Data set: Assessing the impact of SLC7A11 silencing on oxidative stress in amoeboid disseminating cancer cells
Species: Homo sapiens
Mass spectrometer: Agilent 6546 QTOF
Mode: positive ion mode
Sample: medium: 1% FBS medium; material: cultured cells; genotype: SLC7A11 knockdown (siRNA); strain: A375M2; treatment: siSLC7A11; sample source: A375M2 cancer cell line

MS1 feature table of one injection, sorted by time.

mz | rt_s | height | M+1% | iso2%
932.027 | 746 | 1.1e4 | - | -
1321.650 | 746 | 1.1e4 | 113 | -
1046.217 | 746 | 1.1e4 | - | -
854.109 | 746 | 1.1e4 | - | -
1321.910 | 746 | 1.1e4 | - | -
1046.118 | 746 | 1.1e4 | - | -
1305.038 | 746 | 1.1e4 | - | -
1162.364 | 746 | 1.1e4 | 107 | -
1488.605 | 746 | 1.1e4 | - | -
852.619 | 746 | 1.1e4 | - | -
1039.725 | 746 | 1.1e4 | - | -
1159.708 | 746 | 1.1e4 | - | -
945.383 | 746 | 1.0e4 | - | -
1321.516 | 746 | 1.0e4 | 96 | -
1179.794 | 746 | 1.0e4 | - | -
1463.478 | 746 | 1.0e4 | - | -
947.928 | 746 | 9.8e3 | - | -
1510.457 | 746 | 9.7e3 | - | -
946.023 | 746 | 9.5e3 | - | -
1283.646 | 746 | 9.4e3 | - | -
1286.026 | 746 | 9.3e3 | - | -
1042.726 | 746 | 9.2e3 | - | -
1159.453 | 746 | 9.2e3 | - | -
1177.690 | 746 | 9.2e3 | - | -
1057.622 | 746 | 9.1e3 | - | -
1302.915 | 746 | 9.1e3 | - | -
1177.798 | 746 | 9.1e3 | - | -
949.294 | 746 | 9.0e3 | - | -
1488.737 | 746 | 9.0e3 | - | -
1043.624 | 746 | 8.9e3 | 149 | -
1321.663 | 746 | 8.7e3 | - | -
853.862 | 746 | 8.6e3 | 110 | -
1488.882 | 746 | 8.6e3 | - | -
1491.603 | 746 | 8.4e3 | - | -
1059.722 | 746 | 8.4e3 | - | -
1463.753 | 746 | 8.3e3 | - | -
1182.017 | 746 | 8.3e3 | - | -
1307.646 | 746 | 8.1e3 | 96 | -
935.117 | 746 | 8.1e3 | - | -
947.388 | 746 | 8.0e3 | - | -
1062.021 | 746 | 7.9e3 | - | -
1048.218 | 746 | 7.8e3 | - | -
1057.728 | 746 | 7.7e3 | - | -
1327.152 | 746 | 7.7e3 | - | -
1028.222 | 746 | 7.7e3 | 157 | -
1329.393 | 746 | 7.3e3 | - | -
1277.410 | 747 | 2.7e4 | - | -
1138.252 | 747 | 2.6e4 | 157 | -
1280.535 | 747 | 2.5e4 | - | -
294.181 | 747 | 2.5e4 | - | -
1460.610 | 747 | 2.5e4 | - | -
930.031 | 747 | 2.0e4 | - | -
1299.530 | 747 | 1.9e4 | 184 | -
945.663 | 747 | 1.8e4 | - | -
1485.602 | 747 | 1.7e4 | - | -
1042.225 | 747 | 1.7e4 | - | -
1304.515 | 747 | 1.5e4 | 92 | -
933.664 | 747 | 1.5e4 | - | -
854.191 | 747 | 1.4e4 | - | -
1160.576 | 747 | 1.4e4 | - | -
1302.529 | 747 | 1.4e4 | - | -
1282.528 | 747 | 1.3e4 | 101 | -
1463.461 | 747 | 1.3e4 | - | -
1485.165 | 747 | 1.3e4 | - | -
945.842 | 747 | 1.3e4 | - | -
1326.515 | 747 | 1.2e4 | - | -
1135.487 | 747 | 1.2e4 | - | -
1042.022 | 747 | 1.2e4 | 119 | -
1299.397 | 747 | 1.2e4 | - | -
1159.472 | 747 | 1.1e4 | 156 | -
1043.728 | 747 | 1.1e4 | 114 | -
1061.715 | 747 | 1.1e4 | - | -
1326.647 | 747 | 1.1e4 | - | -
1181.898 | 747 | 1.1e4 | - | -
931.302 | 747 | 1.1e4 | - | -
947.842 | 747 | 1.0e4 | - | -
1046.321 | 747 | 1.0e4 | - | -
1181.792 | 747 | 1.0e4 | - | -
1179.910 | 747 | 9.8e3 | - | -
1488.752 | 747 | 9.7e3 | - | -
1063.817 | 747 | 9.3e3 | - | -
1028.422 | 747 | 9.2e3 | - | -
1059.915 | 747 | 9.2e3 | - | -
1302.286 | 747 | 9.1e3 | 172 | -
1277.282 | 747 | 8.9e3 | - | -
1040.544 | 747 | 8.7e3 | - | -
1463.175 | 747 | 8.6e3 | - | -
1175.350 | 747 | 8.6e3 | - | -
1491.025 | 747 | 8.1e3 | - | -
945.394 | 747 | 7.9e3 | - | -
1140.915 | 748 | 2.0e4 | - | -
1460.754 | 748 | 1.8e4 | - | -
1280.921 | 748 | 1.8e4 | - | -
1485.318 | 748 | 1.8e4 | - | -
1158.135 | 748 | 1.7e4 | - | -
1175.136 | 748 | 1.5e4 | - | -
350.166 | 748 | 1.3e4 | - | -
1138.030 | 748 | 1.3e4 | 300 | -
1304.762 | 748 | 1.3e4 | 106 | -
1158.255 | 748 | 1.2e4 | - | -
1485.885 | 748 | 1.2e4 | - | -
1300.527 | 748 | 1.1e4 | - | -
1299.416 | 748 | 1.1e4 | - | -
1162.574 | 748 | 1.0e4 | - | -
305.109 | 748 | 1.0e4 | - | -
853.944 | 748 | 9.8e3 | 116 | -
1490.876 | 748 | 9.8e3 | - | -
1329.520 | 748 | 9.3e3 | - | -
1304.265 | 748 | 9.3e3 | 183 | -
1145.577 | 748 | 8.9e3 | - | -
1143.017 | 748 | 8.8e3 | 144 | -
1179.238 | 748 | 8.8e3 | - | -
1329.268 | 748 | 8.3e3 | - | -
1164.688 | 748 | 7.8e3 | - | -
1138.921 | 749 | 1.5e4 | 71 | -
1040.525 | 749 | 1.4e4 | - | -
226.250 | 749 | 1.3e4 | - | -
1027.227 | 749 | 1.2e4 | - | -
1160.680 | 749 | 1.0e4 | - | -
1304.278 | 749 | 9.9e3 | - | -
1282.915 | 749 | 9.4e3 | 139 | -
1141.368 | 749 | 9.3e3 | - | -
1142.798 | 749 | 9.1e3 | 142 | -
1488.319 | 749 | 9.1e3 | - | -
1304.920 | 749 | 8.9e3 | - | -
1307.405 | 749 | 8.0e3 | - | -
1028.320 | 749 | 7.8e3 | 127 | -
1177.905 | 749 | 7.3e3 | - | -
1460.342 | 750 | 2.4e4 | - | -
1278.550 | 750 | 1.1e4 | - | -
1485.757 | 750 | 1.1e4 | - | -
1040.631 | 750 | 9.4e3 | - | -
1139.040 | 750 | 8.3e3 | - | -
1140.263 | 751 | 1.2e4 | - | -
1156.042 | 751 | 1.1e4 | - | -
1159.806 | 752 | 1.3e4 | - | -
1136.606 | 752 | 1.1e4 | - | -
1140.034 | 752 | 1.1e4 | 112 | -
1026.429 | 752 | 1.1e4 | - | -
1278.112 | 752 | 6.5e3 | - | -
1460.482 | 753 | 1.5e4 | - | -
1141.033 | 753 | 1.1e4 | - | -
1460.763 | 753 | 1.0e4 | - | -
1040.437 | 753 | 8.1e3 | - | -
140.948 | 753 | 6.8e3 | - | -
1140.812 | 754 | 1.1e4 | - | -
1149.485 | 754 | 6.5e3 | - | -
1037.227 | 754 | 6.4e3 | - | -
1143.021 | 754 | 5.9e3 | - | -
1293.416 | 755 | 1.1e4 | - | -
1149.599 | 755 | 9.1e3 | - | -
1034.836 | 755 | 9.0e3 | - | -
1293.909 | 755 | 7.6e3 | - | -
1150.374 | 755 | 7.0e3 | - | -
1034.734 | 755 | 6.7e3 | - | -
1324.526 | 755 | 6.5e3 | - | -
1138.926 | 755 | 5.7e3 | - | -
1157.588 | 755 | 5.6e3 | - | -
1149.703 | 756 | 1.1e4 | - | -
1293.539 | 756 | 1.1e4 | - | -
1035.036 | 756 | 1.1e4 | - | -
1460.192 | 756 | 9.6e3 | - | -
931.490 | 756 | 9.1e3 | - | -
1293.302 | 756 | 8.4e3 | - | -
941.033 | 756 | 8.2e3 | - | -
1037.132 | 756 | 8.1e3 | - | -
1460.054 | 756 | 7.7e3 | - | -
1280.769 | 756 | 7.7e3 | - | -
1035.435 | 756 | 7.6e3 | - | -
1293.159 | 756 | 7.4e3 | 164 | -
1158.149 | 756 | 6.5e3 | - | -
1023.135 | 756 | 6.1e3 | - | -
1329.391 | 756 | 5.4e3 | - | -
1040.034 | 757 | 1.1e4 | - | -
1150.260 | 757 | 9.8e3 | - | -
1149.577 | 757 | 8.7e3 | - | -
1150.147 | 757 | 8.6e3 | - | -
1037.239 | 757 | 6.2e3 | - | -
1315.659 | 757 | 5.7e3 | - | -
1149.927 | 758 | 1.5e4 | - | -
1138.255 | 758 | 9.9e3 | - | -
289.118 | 758 | 8.4e3 | - | -
1035.242 | 758 | 8.2e3 | - | -
1293.551 | 758 | 7.9e3 | - | -
1023.042 | 758 | 7.9e3 | - | -
941.214 | 758 | 7.0e3 | - | -
1315.412 | 758 | 6.8e3 | - | -
931.764 | 758 | 6.8e3 | - | -
1140.567 | 758 | 6.4e3 | - | -
1169.477 | 758 | 6.3e3 | - | -
1302.646 | 758 | 6.0e3 | - | -
1150.279 | 758 | 5.6e3 | - | -
1149.714 | 759 | 1.3e4 | - | -
1293.285 | 759 | 1.1e4 | 92 | -
1155.597 | 759 | 1.1e4 | - | -
1277.558 | 759 | 8.4e3 | - | -
1136.818 | 759 | 6.8e3 | - | -
1460.162 | 759 | 6.7e3 | - | -
1478.049 | 759 | 6.2e3 | - | -
1315.784 | 759 | 5.8e3 | - | -
1164.583 | 759 | 5.8e3 | - | -
1277.543 | 760 | 1.4e4 | - | -
1149.813 | 760 | 1.2e4 | - | -
1293.809 | 760 | 8.2e3 | - | -
1136.490 | 760 | 7.5e3 | - | -
1035.227 | 760 | 7.2e3 | - | -
1169.370 | 760 | 6.6e3 | - | -
1293.687 | 760 | 6.1e3 | - | -
1152.150 | 760 | 5.9e3 | - | -
1293.672 | 761 | 1.2e4 | - | -
1035.147 | 761 | 9.2e3 | - | -
1024.519 | 761 | 8.2e3 | - | -
1293.923 | 761 | 6.0e3 | - | -
1294.045 | 761 | 5.7e3 | - | -
1150.042 | 762 | 1.2e4 | - | -
1034.934 | 762 | 1.1e4 | - | -
1150.150 | 762 | 8.3e3 | - | -
1024.937 | 762 | 8.1e3 | - | -
1035.134 | 763 | 1.3e4 | - | -
1155.705 | 763 | 8.4e3 | - | -
196.914 | 763 | 7.2e3 | - | -
1152.255 | 763 | 6.7e3 | - | -
1149.825 | 764 | 1.2e4 | - | -
325.112 | 764 | 1.2e4 | - | -
1158.034 | 764 | 7.5e3 | - | -
1277.674 | 765 | 1.6e4 | - | -
1186.451 | 765 | 7.9e3 | 75 | -
1188.755 | 765 | 7.7e3 | - | -
1082.592 | 765 | 6.8e3 | - | -
1201.338 | 765 | 6.7e3 | - | -
1184.568 | 765 | 6.6e3 | - | -
1040.118 | 765 | 6.3e3 | - | -
1184.461 | 766 | 1.1e4 | - | -
1080.785 | 766 | 1.1e4 | - | -
1188.657 | 766 | 9.2e3 | - | -
1186.562 | 766 | 9.0e3 | - | -
1082.958 | 766 | 8.6e3 | - | -
1190.962 | 766 | 8.4e3 | - | -
1278.061 | 766 | 8.4e3 | - | -
1080.873 | 766 | 8.1e3 | - | -
1080.685 | 766 | 8.0e3 | - | -
1078.969 | 766 | 7.9e3 | - | -
1082.784 | 766 | 7.8e3 | - | -
1084.592 | 766 | 7.6e3 | - | -
1084.680 | 766 | 7.5e3 | - | -
1191.354 | 766 | 7.4e3 | - | -
1078.688 | 766 | 7.2e3 | - | -
1080.967 | 766 | 7.1e3 | - | -
1169.377 | 766 | 7.1e3 | - | -
1184.356 | 766 | 7.1e3 | - | -
1190.546 | 766 | 6.7e3 | 94 | -
1079.056 | 766 | 6.7e3 | - | -
1192.644 | 766 | 6.7e3 | 89 | -
1081.056 | 766 | 6.6e3 | - | -
1188.552 | 766 | 6.5e3 | 112 | -
1195.449 | 766 | 6.4e3 | - | -
1193.061 | 766 | 6.0e3 | - | -
1190.351 | 766 | 5.8e3 | - | -
1192.452 | 766 | 5.7e3 | - | -
1186.763 | 767 | 1.1e4 | - | -
1186.469 | 767 | 1.0e4 | - | -
1136.053 | 767 | 9.9e3 | - | -
1082.686 | 767 | 8.9e3 | - | -
1190.755 | 767 | 8.2e3 | 84 | -
1080.597 | 767 | 8.0e3 | - | -
1078.773 | 767 | 7.9e3 | - | -
1280.415 | 767 | 7.2e3 | - | -
1194.753 | 767 | 6.9e3 | - | -
1190.646 | 767 | 6.8e3 | - | -
1084.959 | 767 | 6.5e3 | - | -
1184.662 | 767 | 6.5e3 | - | -
1149.582 | 767 | 6.3e3 | - | -
1197.555 | 767 | 6.3e3 | - | -
1197.459 | 767 | 6.1e3 | - | -
1299.540 | 767 | 5.9e3 | - | -
1320.283 | 767 | 5.7e3 | - | -
351.094 | 768 | 2.5e4 | - | -
929.755 | 768 | 8.8e3 | - | -
1078.793 | 768 | 8.3e3 | - | -
1186.652 | 768 | 6.1e3 | - | -
1076.974 | 768 | 5.8e3 | - | -
1135.943 | 769 | 7.2e3 | - | -
126.053 | 769 | 6.5e3 | - | -
1190.945 | 769 | 5.8e3 | - | -
941.124 | 769 | 5.5e3 | - | -
1326.405 | 769 | 5.3e3 | - | -
328.159 | 770 | 2.2e4 | - | -
306.177 | 770 | 2.0e4 | - | -
257.123 | 770 | 1.0e4 | - | -
1300.041 | 770 | 7.2e3 | - | -
280.133 | 771 | 9.9e3 | - | -
1278.148 | 771 | 7.7e3 | - | -
929.585 | 771 | 7.4e3 | - | -
296.156 | 772 | 1.1e4 | - | -
318.138 | 772 | 7.3e3 | - | -
1024.735 | 772 | 6.0e3 | - | -
1300.284 | 772 | 5.4e3 | - | -
1277.802 | 773 | 7.9e3 | - | -
283.111 | 773 | 7.4e3 | - | -
610.799 | 773 | 7.1e3 | - | -
1022.536 | 774 | 9.2e3 | - | -
1277.675 | 774 | 7.3e3 | 80 | -
299.106 | 774 | 6.6e3 | - | -
1150.161 | 774 | 6.0e3 | - | -
1022.337 | 775 | 7.8e3 | - | -
1323.649 | 775 | 5.5e3 | - | -
1323.388 | 775 | 5.4e3 | - | -
1222.752 | 776 | 1.3e4 | - | -
1069.546 | 776 | 1.2e4 | - | -
1069.407 | 776 | 1.0e4 | 76 | -
1222.626 | 776 | 9.0e3 | - | -
1069.778 | 776 | 8.8e3 | - | -
1221.909 | 776 | 8.6e3 | 76 | -
1425.875 | 776 | 8.4e3 | - | -
369.307 | 776 | 6.4e3 | - | -
1426.045 | 776 | 6.3e3 | - | -
1227.744 | 776 | 5.8e3 | - | -
1179.352 | 776 | 5.4e3 | - | -
1222.184 | 777 | 1.7e4 | - | -
1222.324 | 777 | 1.6e4 | - | -
1222.040 | 777 | 1.5e4 | 35 | -
1222.469 | 777 | 1.5e4 | - | -
1069.528 | 777 | 1.2e4 | 67 | -
1222.605 | 777 | 1.0e4 | - | -
1221.893 | 777 | 9.4e3 | 69 | -
1069.284 | 777 | 5.9e3 | 150 | -
1070.154 | 777 | 5.7e3 | - | -
1225.609 | 777 | 5.5e3 | - | -
1069.663 | 778 | 1.5e4 | - | -
1069.905 | 778 | 8.5e3 | - | -
1425.706 | 778 | 6.2e3 | - | -
252.154 | 779 | 1.0e4 | - | -
1278.056 | 779 | 6.0e3 | - | -
1022.833 | 779 | 6.0e3 | - | -
1135.817 | 780 | 7.6e3 | - | -
1024.722 | 780 | 7.0e3 | - | -
1136.019 | 780 | 6.5e3 | - | -
1277.909 | 781 | 7.5e3 | - | -
1135.701 | 782 | 6.1e3 | - | -
1277.664 | 782 | 6.0e3 | - | -
1040.228 | 782 | 5.9e3 | - | -
1022.322 | 783 | 5.4e3 | - | -
483.181 | 784 | 1.0e4 | - | -
523.173 | 785 | 1.6e4 | 42 | -
287.302 | 786 | 1.2e4 | - | -
1022.522 | 786 | 7.1e3 | - | -
147.078 | 788 | 1.6e4 | - | -
1024.626 | 788 | 7.6e3 | - | -
588.817 | 789 | 6.2e3 | - | -
1136.150 | 790 | 7.9e3 | - | -
1024.932 | 790 | 5.6e3 | - | -
1135.800 | 790 | 5.5e3 | - | -
566.838 | 791 | 6.5e3 | - | -
456.824 | 791 | 6.0e3 | - | -
346.255 | 792 | 1.5e4 | - | -
389.246 | 793 | 1.4e4 | - | -
313.195 | 793 | 1.1e4 | - | -
192.099 | 796 | 5.5e3 | - | -
301.112 | 797 | 1.3e4 | - | -
1138.372 | 797 | 6.3e3 | - | -
190.084 | 797 | 5.7e3 | - | -
386.370 | 798 | 1.1e4 | - | -
1135.706 | 798 | 7.4e3 | - | -
387.148 | 798 | 5.4e3 | - | -
1136.050 | 798 | 5.4e3 | - | -
372.149 | 800 | 9.0e3 | - | -
1135.929 | 801 | 6.1e3 | - | -
524.242 | 801 | 6.0e3 | - | -
1277.929 | 801 | 6.0e3 | - | -
1155.479 | 801 | 5.7e3 | - | -
221.187 | 803 | 8.5e3 | - | -
246.240 | 803 | 7.5e3 | - | -
353.312 | 804 | 1.9e4 | 32 | -
338.153 | 805 | 1.8e4 | - | -
289.119 | 806 | 2.0e4 | - | -
272.104 | 807 | 1.2e4 | - | -
226.251 | 808 | 1.2e4 | - | -
240.266 | 808 | 1.1e4 | - | -
109.941 | 808 | 6.1e3 | - | -
975.275 | 808 | 5.6e3 | - | -
1022.647 | 808 | 5.5e3 | - | -
339.333 | 809 | 9.2e3 | - | -
379.325 | 809 | 7.4e3 | - | -
306.178 | 811 | 2.2e4 | 28 | -
633.330 | 811 | 1.9e4 | - | -
190.084 | 811 | 1.9e4 | - | -
344.133 | 811 | 1.2e4 | - | -
315.174 | 811 | 8.8e3 | - | -
340.317 | 811 | 7.9e3 | - | -
296.291 | 812 | 9.2e3 | - | -
373.338 | 814 | 7.5e3 | - | -
160.041 | 815 | 1.6e4 | - | -
176.068 | 815 | 1.4e4 | - | -
389.092 | 815 | 5.5e3 | - | -
335.100 | 815 | 5.4e3 | - | -
507.146 | 817 | 1.8e4 | 30 | -
301.318 | 817 | 7.0e3 | - | -
304.297 | 818 | 5.4e3 | - | -
461.267 | 819 | 8.1e3 | - | -
375.166 | 819 | 7.5e3 | - | -
